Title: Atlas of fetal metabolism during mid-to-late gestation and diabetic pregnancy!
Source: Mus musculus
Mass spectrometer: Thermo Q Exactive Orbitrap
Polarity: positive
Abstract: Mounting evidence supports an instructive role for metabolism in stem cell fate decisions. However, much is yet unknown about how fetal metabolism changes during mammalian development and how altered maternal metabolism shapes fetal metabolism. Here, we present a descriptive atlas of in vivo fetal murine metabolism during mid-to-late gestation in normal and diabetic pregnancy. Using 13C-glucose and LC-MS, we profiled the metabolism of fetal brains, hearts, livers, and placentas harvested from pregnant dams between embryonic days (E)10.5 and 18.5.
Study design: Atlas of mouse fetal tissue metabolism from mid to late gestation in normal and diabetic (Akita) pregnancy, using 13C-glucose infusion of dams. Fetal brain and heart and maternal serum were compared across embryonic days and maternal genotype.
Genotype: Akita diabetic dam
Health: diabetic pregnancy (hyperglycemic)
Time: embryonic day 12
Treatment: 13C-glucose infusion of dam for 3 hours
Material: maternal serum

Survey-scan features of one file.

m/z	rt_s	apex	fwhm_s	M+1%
222.1481	1378	3.2e4	20	-
400.8860	1378	2.8e4	37	-
370.9804	1378	2.7e4	40	-
214.1794	1378	2.3e4	23	-
300.2883	1378	2.0e4	16	-
261.1586	1378	2.0e4	20	-
166.0858	1378	2.0e4	27	-
447.9117	1378	1.9e4	13	-
211.1687	1378	1.8e4	20	-
251.1747	1378	1.8e4	16	-
226.1792	1378	1.7e4	20	-
234.1844	1378	1.6e4	20	-
256.2261	1378	1.4e4	16	-
449.9100	1378	1.4e4	13	-
286.2729	1378	1.4e4	13	-
445.1630	1378	1.3e4	26	-
91.0538	1378	1.3e4	30	-
432.8839	1378	1.3e4	20	-
174.1484	1378	1.3e4	26	-
170.1535	1378	1.3e4	27	-
161.0956	1378	1.2e4	26	-
219.0982	1378	1.2e4	13	-
268.1896	1378	1.0e4	23	-
237.1953	1381	2.2e5	23	15
249.1952	1381	1.5e5	20	15
256.2624	1381	9.0e4	20	17
228.2314	1381	5.6e4	23	-
338.3401	1381	5.0e4	20	-
236.0726	1381	4.9e4	30	-
210.1847	1381	4.3e4	20	-
200.2004	1381	4.1e4	20	-
172.1690	1381	3.7e4	20	-
186.1847	1381	3.4e4	20	-
220.1688	1381	3.4e4	20	-
151.0861	1381	2.9e4	27	-
225.1952	1381	2.5e4	20	-
396.9125	1381	2.5e4	121	-
391.9586	1381	2.4e4	210	-
181.1329	1381	2.4e4	20	-
214.2158	1381	1.9e4	16	-
144.1379	1381	1.9e4	34	-
198.1847	1381	1.9e4	20	-
223.1797	1381	1.8e4	16	-
156.1378	1381	1.7e4	33	-
241.0849	1381	1.6e4	30	-
616.1737	1381	1.6e4	23	-
242.2467	1381	1.5e4	13	-
194.1535	1381	1.4e4	20	-
264.2060	1381	1.2e4	13	-
230.1168	1381	1.2e4	20	-
193.1694	1381	1.2e4	13	-
222.1843	1381	1.1e4	16	-
119.0854	1381	1.0e4	30	-
264.1948	1381	1.0e4	13	-
169.1330	1385	6.7e4	27	-
180.1013	1385	2.9e4	23	-
433.3551	1385	2.3e4	23	-
162.0908	1385	1.7e4	20	-
236.2000	1385	1.7e4	13	-
226.1217	1385	1.4e4	17	-
154.1221	1385	1.4e4	20	-
168.1377	1385	9.5e3	176	-
178.1220	1385	9.4e3	13	-
122.0962	1385	9.0e3	48	-
176.1065	1385	7.8e3	13	-
220.1323	1388	8.0e4	20	-
202.1220	1388	6.8e4	20	-
284.1955	1388	3.2e4	300	-
195.1850	1388	2.5e4	17	-
181.1692	1388	2.4e4	20	-
245.2003	1388	1.9e4	13	-
147.0759	1388	1.8e4	106	-
250.9867	1388	1.2e4	17	-
150.0908	1388	1.0e4	24	-
167.1537	1388	1.0e4	13	-
212.1145	1388	9.8e3	17	-
237.2316	1388	9.6e3	13	-
164.1065	1388	8.4e3	17	-
203.0519	1388	8.0e3	28	-
125.1070	1388	7.7e3	13	-
274.2728	1391	4.2e5	21	16
246.2417	1391	2.3e5	17	14
315.0782	1391	3.6e4	24	-
158.0959	1391	3.1e4	24	-
226.1583	1391	2.2e4	17	-
139.1225	1391	1.3e4	24	-
175.1183	1391	1.2e4	56	-
212.0720	1391	1.0e4	27	-
313.3196	1391	7.4e3	21	-
122.0598	1395	1.0e5	24	6
218.2106	1395	7.3e4	24	13
184.1690	1395	2.0e4	34	-
144.0803	1395	1.9e4	24	-
212.0634	1395	1.8e4	24	-
198.0906	1395	1.6e4	17	-
614.5689	1395	8.2e3	46	-
192.1010	1395	7.1e3	14	-
285.2886	1395	6.4e3	14	-
219.1483	1398	1.0e4	64	-
293.0963	1398	7.9e3	35	-
130.0648	1398	5.1e3	25	-
234.0901	1398	4.8e3	142	-
245.1482	1398	4.2e3	99	-
212.1751	1402	3.5e4	83	-
138.0657	1402	2.1e4	45	-
147.0547	1402	7.0e3	32	-
642.5997	1402	5.6e3	39	-
298.3454	1409	5.3e3	36	-
193.1692	1413	4.1e3	18	-
151.0319	1416	5.1e3	18	-
469.9355	1416	3.3e3	18	-
346.0185	1420	5.9e3	88	-
178.9855	1423	1.2e4	152	-
213.0934	1423	1.1e4	78	-
873.7694	1423	8.8e3	92	-
270.3140	1423	7.8e3	36	-
390.9620	1423	4.7e3	103	-
157.1330	1423	4.4e3	53	-
515.9848	1423	3.4e3	46	-
242.2830	1427	2.3e4	46	-
145.9849	1427	6.0e3	103	-
196.0121	1427	3.3e3	28	-
155.1425	1431	3.9e3	121	-
193.0012	1434	1.7e4	163	-
898.7811	1434	4.7e3	57	-
922.7805	1434	4.5e3	74	-
218.1015	1434	3.1e3	25	-
874.7812	1437	1.8e4	117	64
214.2519	1437	1.7e4	60	-
872.7659	1437	1.1e4	92	-
180.9809	1437	4.5e3	124	-
690.6146	1437	4.3e3	64	-
513.9426	1437	3.7e3	78	-
361.2102	1437	3.3e3	39	-
900.7963	1441	5.8e3	81	60
920.7653	1441	3.9e3	21	-
192.1376	1441	3.6e3	35	-
244.2623	1444	4.9e3	25	-
876.7957	1448	1.2e4	120	60
346.0076	1448	4.6e3	89	-
924.7955	1448	3.9e3	32	-
331.1717	1448	3.7e3	46	-
199.1322	1452	3.6e3	53	-
370.1841	1452	3.6e3	35	-
444.8920	1452	3.3e3	36	-
324.1424	1455	3.6e3	35	-
316.2828	1455	3.6e3	32	-
536.1627	1459	4.1e3	107	-
143.0697	1459	3.8e3	21	-
195.1371	1459	3.6e3	43	-
208.1617	1459	3.6e3	61	-
500.8876	1462	4.2e3	149	-
171.1712	1466	8.8e3	124	-
194.9966	1466	6.4e3	159	-
164.1065	1466	4.3e3	25	-
518.8980	1466	3.9e3	100	-
878.8054	1466	3.7e3	39	-
200.9673	1473	4.6e3	134	-
408.3664	1473	4.5e3	42	-
239.2359	1473	4.1e3	32	-
212.1754	1477	2.3e4	67	-
140.0701	1477	3.8e3	21	-
226.0968	1480	4.5e3	103	-
194.1534	1480	4.1e3	60	-
167.0810	1480	3.9e3	32	-
319.1649	1480	3.8e3	92	-
258.2779	1487	5.4e3	78	-
265.1650	1487	4.0e3	25	-
138.0545	1487	3.8e3	35	-
212.0599	1490	2.3e4	35	-
171.0881	1490	8.8e3	46	-
495.9322	1490	4.5e3	120	-
196.1172	1490	4.4e3	60	-
241.2152	1490	4.3e3	102	-
306.2985	1490	4.0e3	28	-
380.3350	1490	3.8e3	60	-
185.0914	1490	3.7e3	25	-
288.1944	1490	3.4e3	28	-
247.2255	1498	4.6e3	28	-
327.0761	1501	5.3e3	46	-
241.1435	1501	3.9e3	67	-
200.1717	1501	3.8e3	32	-
285.1791	1501	3.8e3	71	-
91.0544	1505	6.5e3	99	-
309.1792	1505	4.0e3	64	-
226.1217	1505	4.0e3	32	-
251.1265	1508	4.9e3	134	-
212.0125	1512	2.9e4	46	-
304.2984	1512	1.2e4	53	-
239.0405	1512	4.5e3	32	-
335.1560	1512	4.3e3	53	-
316.2830	1512	4.1e3	36	-
237.1845	1512	4.1e3	25	-
205.1077	1512	3.8e3	42	-
206.0882	1512	3.8e3	32	-
184.0962	1512	3.7e3	25	-
110.0712	1512	3.5e3	25	-
211.0960	1515	3.9e3	32	-
344.0329	1515	3.8e3	56	-
230.2469	1519	6.3e4	39	15
201.1478	1519	4.5e3	131	-
205.1427	1519	4.0e3	182	-
195.1372	1519	3.9e3	21	-
225.1834	1519	3.9e3	120	-
409.2426	1522	6.7e3	201	-
154.1220	1522	4.3e3	53	-
140.0701	1522	4.0e3	21	-
243.1943	1526	4.2e3	197	-
171.1199	1529	6.8e3	152	-
246.1690	1529	4.1e3	46	-
171.1238	1533	4.4e3	45	-
536.1627	1533	4.4e3	63	-
131.1063	1533	4.2e3	99	-
145.9849	1533	3.6e3	46	-
212.0153	1536	1.8e4	21	-
161.1166	1536	4.6e3	193	-
137.0957	1536	4.0e3	77	-
388.3401	1536	3.8e3	120	-
185.0915	1536	3.7e3	56	-
366.2086	1536	3.6e3	85	-
194.1536	1540	5.4e3	46	-
258.2051	1540	4.5e3	138	-
127.0751	1540	4.2e3	35	-
245.2098	1540	4.0e3	102	-
228.2676	1543	8.1e3	70	-
171.1196	1543	6.8e3	21	-
139.0749	1543	4.6e3	170	-
202.2158	1547	2.7e4	39	-
171.1714	1547	1.4e4	60	-
199.1321	1547	4.3e3	84	-
212.1256	1551	2.6e4	25	-
139.0861	1551	3.6e3	56	-
214.2520	1554	5.1e3	56	-
219.1945	1557	4.8e3	204	-
241.2153	1557	4.1e3	87	-
239.0399	1557	3.8e3	31	-
280.1529	1557	3.8e3	28	-
341.2165	1561	5.6e3	115	-
155.1425	1561	4.0e3	101	-
89.0712	1561	3.7e3	59	-
212.1150	1565	6.7e3	21	-
370.1843	1565	4.7e3	14	-
141.0653	1565	3.8e3	24	-
212.0118	1568	3.4e4	63	-
212.1291	1568	2.9e4	14	-
241.1435	1568	4.2e3	28	-
134.0805	1568	4.2e3	77	-
410.1827	1568	4.1e3	39	-
422.1826	1568	4.0e3	28	-
152.0700	1568	3.9e3	158	-
538.0103	1571	4.8e3	119	-
103.0867	1571	4.1e3	17	-
209.0592	1575	4.1e3	38	-
170.0807	1578	4.0e3	42	-
346.0298	1578	3.9e3	69	-
212.1747	1582	3.8e4	112	-
200.2364	1582	8.2e3	73	-
171.1198	1585	7.8e3	63	-
213.1950	1585	6.7e3	77	-
104.0823	1585	4.8e3	35	-
225.1837	1585	4.3e3	45	-
327.0762	1589	6.7e3	56	-
174.1846	1589	6.6e3	42	-
214.2157	1589	6.5e3	35	-
110.0713	1589	3.6e3	52	-
158.1898	1592	3.7e4	59	-
213.0934	1592	1.5e4	45	-
424.3609	1592	4.2e3	151	-
268.1530	1596	4.5e3	56	-
212.0613	1599	3.3e4	112	-
223.1681	1599	4.0e3	90	-
186.2210	1603	3.9e4	126	13
171.1716	1603	1.1e4	94	-
212.0743	1603	1.0e4	25	-
104.0590	1603	4.8e3	119	-
185.0915	1603	4.2e3	35	-
154.1220	1603	4.1e3	25	-
131.1063	1603	3.9e3	35	-
240.1349	1603	3.8e3	38	-
212.0588	1606	3.0e4	52	-
251.1265	1606	5.5e3	56	-
257.2207	1606	5.0e3	179	-
264.2520	1606	4.4e3	38	-
212.1152	1613	7.6e3	60	-
212.0694	1617	5.6e3	42	-
155.0809	1617	4.0e3	115	-
229.1257	1617	4.0e3	35	-
129.0907	1620	4.9e3	70	-
234.1696	1620	4.5e3	49	-
319.1649	1620	4.4e3	77	-
89.0712	1620	4.1e3	35	-
118.0722	1624	4.5e3	28	-
265.1653	1627	4.1e3	28	-
536.1631	1627	4.0e3	35	-
212.0115	1634	4.3e4	35	-
110.0600	1637	4.1e3	84	-
204.0858	1637	3.5e3	28	-
167.0811	1641	4.1e3	28	-
241.1435	1645	4.3e3	35	-
257.2208	1652	4.1e3	24	-
216.2314	1655	4.7e3	25	-
166.0493	1659	4.5e3	28	-
388.3403	1662	4.2e3	101	-
288.1943	1662	4.1e3	35	-
